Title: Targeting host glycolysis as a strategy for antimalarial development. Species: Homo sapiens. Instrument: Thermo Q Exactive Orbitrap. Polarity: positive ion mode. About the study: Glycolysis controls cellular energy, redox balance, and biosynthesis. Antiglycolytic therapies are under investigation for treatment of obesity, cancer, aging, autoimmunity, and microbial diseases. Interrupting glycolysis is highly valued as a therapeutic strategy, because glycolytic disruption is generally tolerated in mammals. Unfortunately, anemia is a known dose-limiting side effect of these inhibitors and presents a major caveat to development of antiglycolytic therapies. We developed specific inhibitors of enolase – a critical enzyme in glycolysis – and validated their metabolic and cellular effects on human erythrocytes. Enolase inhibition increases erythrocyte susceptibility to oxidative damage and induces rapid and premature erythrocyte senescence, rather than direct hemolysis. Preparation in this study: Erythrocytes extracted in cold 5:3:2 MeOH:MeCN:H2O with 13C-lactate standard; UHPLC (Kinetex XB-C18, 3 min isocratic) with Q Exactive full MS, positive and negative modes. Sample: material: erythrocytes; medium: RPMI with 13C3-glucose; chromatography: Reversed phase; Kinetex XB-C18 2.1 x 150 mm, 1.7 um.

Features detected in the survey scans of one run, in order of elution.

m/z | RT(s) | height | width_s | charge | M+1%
230.966 | 94 | 1.0e5 | 4 | - | -
239.162 | 94 | 9.0e4 | 17 | - | -
137.503 | 95 | 3.7e5 | 4 | - | -
127.495 | 95 | 1.2e5 | 6 | - | -
236.975 | 95 | 3.6e5 | 9 | - | -
126.494 | 96 | 3.3e5 | 4 | - | -
301.141 | 96 | 2.8e5 | 6 | - | -
79.502 | 96 | 2.7e5 | 20 | - | -
213.915 | 96 | 1.5e5 | 17 | - | -
340.871 | 96 | 1.2e5 | 9 | - | -
299.962 | 97 | 2.7e5 | 11 | - | -
173.079 | 97 | 2.4e5 | 9 | - | -
158.154 | 97 | 8.3e4 | 17 | - | -
208.981 | 97 | 3.1e5 | 23 | - | -
137.504 | 97 | 2.9e5 | 4 | - | -
221.949 | 97 | 2.4e5 | 6 | - | -
65.002 | 97 | 2.1e5 | 16 | - | -
240.109 | 97 | 1.2e5 | 14 | - | -
153.959 | 97 | 8.0e4 | 3 | - | -
187.108 | 97 | 7.1e4 | 5 | - | -
108.000 | 98 | 1.8e5 | 5 | - | -
241.155 | 99 | 3.5e5 | 3 | - | -
135.945 | 99 | 3.3e5 | 4 | - | -
191.978 | 99 | 2.9e5 | 5 | - | -
209.944 | 99 | 2.0e5 | 9 | - | -
191.049 | 99 | 2.6e5 | 3 | - | -
163.940 | 99 | 2.2e5 | 6 | - | -
225.939 | 99 | 1.6e5 | 4 | - | -
210.116 | 100 | 2.4e5 | 4 | - | -
225.010 | 100 | 2.1e5 | 11 | - | -
155.082 | 100 | 1.9e5 | 4 | - | -
174.954 | 100 | 8.5e4 | 6 | - | -
299.979 | 101 | 9.8e4 | 8 | - | -
345.984 | 101 | 7.9e4 | 10 | - | -
158.081 | 101 | 6.5e4 | 6 | - | -
224.128 | 102 | 3.6e5 | 11 | - | -
166.946 | 102 | 3.0e5 | 5 | - | -
346.047 | 102 | 2.5e5 | 9 | - | -
255.989 | 102 | 2.1e5 | 4 | - | -
424.052 | 102 | 9.4e4 | 8 | - | -
257.941 | 102 | 7.9e4 | 8 | - | -
76.023 | 102 | 1.9e5 | 7 | - | -
137.133 | 102 | 1.5e5 | 9 | - | -
335.955 | 102 | 1.4e5 | 4 | - | -
364.011 | 102 | 7.6e4 | 7 | - | -
354.097 | 103 | 2.0e5 | 5 | - | -
147.076 | 103 | 1.6e5 | 9 | - | -
139.076 | 103 | 6.9e4 | 10 | - | -
120.528 | 104 | 1.6e5 | 13 | - | -
173.092 | 104 | 9.0e4 | 11 | - | -
112.051 | 104 | 1.5e5 | 4 | - | -
160.116 | 104 | 1.4e5 | 14 | - | -
291.065 | 104 | 7.2e4 | 5 | - | -
312.999 | 105 | 1.5e5 | 6 | - | -
324.411 | 105 | 7.1e4 | 4 | - | -
207.000 | 106 | 2.4e5 | 7 | - | -
76.023 | 106 | 2.0e5 | 5 | - | -
346.038 | 106 | 2.0e5 | 7 | - | -
285.014 | 106 | 1.9e5 | 7 | - | -
128.986 | 106 | 1.6e5 | 8 | - | -
184.957 | 106 | 1.4e5 | 6 | - | -
222.113 | 106 | 1.4e5 | 13 | - | -
162.022 | 106 | 1.4e5 | 9 | - | -
324.403 | 106 | 1.0e5 | 9 | - | -
152.002 | 106 | 8.3e4 | 6 | - | -
253.005 | 106 | 7.4e4 | 5 | - | -
176.951 | 106 | 6.3e4 | 6 | - | -
186.131 | 106 | 5.9e4 | 4 | - | -
396.979 | 106 | 2.5e5 | 9 | - | -
390.010 | 106 | 1.9e5 | 4 | - | -
451.034 | 107 | 1.8e5 | 6 | - | -
324.014 | 107 | 1.6e5 | 6 | - | -
124.517 | 107 | 1.5e5 | 5 | - | -
327.024 | 107 | 1.1e5 | 7 | - | -
187.108 | 107 | 7.5e4 | 4 | - | -
223.980 | 107 | 7.4e4 | 11 | - | -
239.975 | 108 | 1.9e5 | 15 | - | -
231.007 | 108 | 1.9e5 | 6 | - | -
183.949 | 108 | 1.5e5 | 6 | - | -
108.000 | 108 | 1.5e5 | 6 | - | -
109.065 | 108 | 7.1e4 | 6 | - | -
133.966 | 109 | 3.2e5 | 6 | - | -
177.949 | 109 | 2.8e5 | 11 | - | -
112.967 | 109 | 2.8e5 | 14 | - | -
205.970 | 109 | 2.7e5 | 9 | - | -
251.993 | 109 | 2.4e5 | 4 | - | -
195.985 | 109 | 2.3e5 | 6 | - | -
270.980 | 109 | 2.3e5 | 13 | - | -
191.954 | 109 | 2.1e5 | 3 | - | -
208.998 | 109 | 1.2e5 | 4 | - | -
103.521 | 109 | 9.5e4 | 6 | - | -
190.995 | 109 | 7.2e4 | 4 | - | -
118.943 | 109 | 3.6e5 | 13 | - | -
151.977 | 109 | 3.3e5 | 7 | - | -
190.964 | 109 | 3.1e5 | 4 | - | -
198.957 | 109 | 2.9e5 | 13 | - | -
161.961 | 109 | 2.5e5 | 6 | - | -
119.018 | 109 | 2.4e5 | 8 | - | -
231.987 | 109 | 2.2e5 | 6 | - | -
189.981 | 109 | 2.0e5 | 6 | - | -
182.942 | 109 | 2.0e5 | 9 | - | -
179.972 | 109 | 1.9e5 | 4 | - | -
177.975 | 109 | 1.8e5 | 6 | - | -
219.018 | 109 | 1.8e5 | 4 | - | -
278.019 | 109 | 1.7e5 | 6 | - | -
224.973 | 109 | 1.7e5 | 5 | - | -
200.953 | 109 | 1.5e5 | 8 | - | -
151.959 | 109 | 1.3e5 | 6 | - | -
222.952 | 109 | 1.1e5 | 5 | - | -
202.988 | 110 | 3.1e5 | 8 | - | -
189.956 | 110 | 2.7e5 | 6 | - | -
135.928 | 110 | 2.6e5 | 4 | - | -
203.931 | 110 | 2.4e5 | 13 | - | -
177.992 | 110 | 2.2e5 | 6 | - | -
185.985 | 110 | 2.1e5 | 6 | - | -
98.014 | 110 | 1.8e5 | 25 | - | -
384.897 | 110 | 1.7e5 | 3 | - | -
259.939 | 110 | 1.5e5 | 6 | - | -
205.928 | 110 | 1.5e5 | 3 | - | -
129.952 | 110 | 1.4e5 | 15 | - | -
146.081 | 110 | 1.2e5 | 3 | - | -
181.926 | 110 | 7.4e4 | 4 | - | -
156.991 | 111 | 3.3e5 | 16 | - | -
145.988 | 111 | 2.5e5 | 11 | - | -
221.949 | 111 | 1.9e5 | 14 | - | -
182.962 | 111 | 1.9e5 | 18 | - | -
128.933 | 111 | 1.8e5 | 11 | - | -
336.877 | 111 | 1.4e5 | 9 | - | -
127.495 | 111 | 1.4e5 | 8 | - | -
269.968 | 111 | 1.4e5 | 9 | - | -
122.941 | 111 | 1.4e5 | 8 | - | -
158.986 | 111 | 1.3e5 | 7 | - | -
133.975 | 111 | 2.8e5 | 15 | - | -
109.001 | 111 | 2.2e5 | 11 | - | -
126.494 | 111 | 2.1e5 | 13 | - | -
85.066 | 111 | 2.0e5 | 6 | - | -
119.004 | 111 | 1.6e5 | 13 | - | -
129.954 | 111 | 1.3e5 | 13 | - | -
324.894 | 111 | 1.2e5 | 5 | - | -
118.006 | 112 | 3.4e5 | 11 | - | -
154.967 | 112 | 3.2e5 | 15 | - | -
151.941 | 112 | 2.6e5 | 10 | - | -
111.985 | 112 | 2.5e5 | 6 | - | -
209.965 | 112 | 2.4e5 | 15 | - | -
114.965 | 112 | 1.5e5 | 6 | - | -
174.954 | 112 | 1.4e5 | 14 | - | -
158.972 | 112 | 1.4e5 | 4 | - | -
303.953 | 112 | 1.3e5 | 11 | - | -
176.976 | 112 | 1.1e5 | 11 | - | -
98.962 | 112 | 3.6e5 | 16 | - | -
149.956 | 112 | 3.4e5 | 4 | - | -
193.954 | 112 | 3.3e5 | 17 | - | -
112.019 | 112 | 3.1e5 | 11 | - | -
245.968 | 112 | 2.9e5 | 10 | - | -
91.505 | 112 | 2.3e5 | 19 | - | -
122.060 | 112 | 2.1e5 | 16 | - | -
275.958 | 112 | 2.0e5 | 11 | - | -
209.944 | 112 | 2.0e5 | 10 | - | -
78.014 | 112 | 2.0e5 | 16 | - | -
154.947 | 112 | 1.7e5 | 8 | - | -
85.049 | 112 | 1.3e5 | 4 | - | -
170.918 | 112 | 1.3e5 | 6 | - | -
162.952 | 112 | 1.1e5 | 8 | - | -
180.942 | 112 | 1.0e5 | 9 | - | -
162.949 | 113 | 2.0e5 | 9 | - | -
225.940 | 113 | 1.3e5 | 7 | - | -
133.948 | 113 | 1.3e5 | 13 | - | -
281.900 | 113 | 1.1e5 | 7 | - | -
74.062 | 113 | 8.2e4 | 4 | - | -
144.938 | 114 | 3.5e5 | 10 | - | -
126.956 | 114 | 3.2e5 | 25 | - | -
155.975 | 114 | 2.4e5 | 14 | - | -
133.930 | 114 | 2.2e5 | 11 | - | -
355.855 | 114 | 1.7e5 | 8 | - | -
168.917 | 114 | 1.5e5 | 6 | - | -
112.956 | 114 | 1.5e5 | 11 | - | -
168.450 | 114 | 1.5e5 | 6 | - | -
153.959 | 114 | 1.4e5 | 11 | - | -
196.949 | 114 | 1.1e5 | 9 | - | -
105.935 | 114 | 9.2e4 | 9 | - | -
142.967 | 114 | 3.5e5 | 11 | - | -
140.962 | 114 | 3.2e5 | 15 | - | -
163.965 | 114 | 3.1e5 | 15 | - | -
280.868 | 114 | 3.0e5 | 8 | - | -
140.996 | 114 | 2.7e5 | 51 | - | -
136.953 | 114 | 2.6e5 | 8 | - | -
166.943 | 114 | 2.5e5 | 13 | - | -
255.376 | 114 | 2.3e5 | 7 | - | -
72.938 | 114 | 2.3e5 | 16 | - | -
151.938 | 114 | 2.1e5 | 10 | - | -
312.876 | 114 | 2.0e5 | 8 | - | -
108.959 | 114 | 2.0e5 | 13 | - | -
114.957 | 114 | 1.8e5 | 11 | - | -
165.983 | 114 | 1.8e5 | 11 | - | -
135.928 | 114 | 1.7e5 | 6 | - | -
293.855 | 114 | 1.6e5 | 8 | - | -
175.942 | 114 | 1.6e5 | 9 | - | -
119.951 | 114 | 1.6e5 | 8 | - | -
189.959 | 114 | 1.5e5 | 6 | - | -
133.927 | 114 | 1.5e5 | 10 | - | -
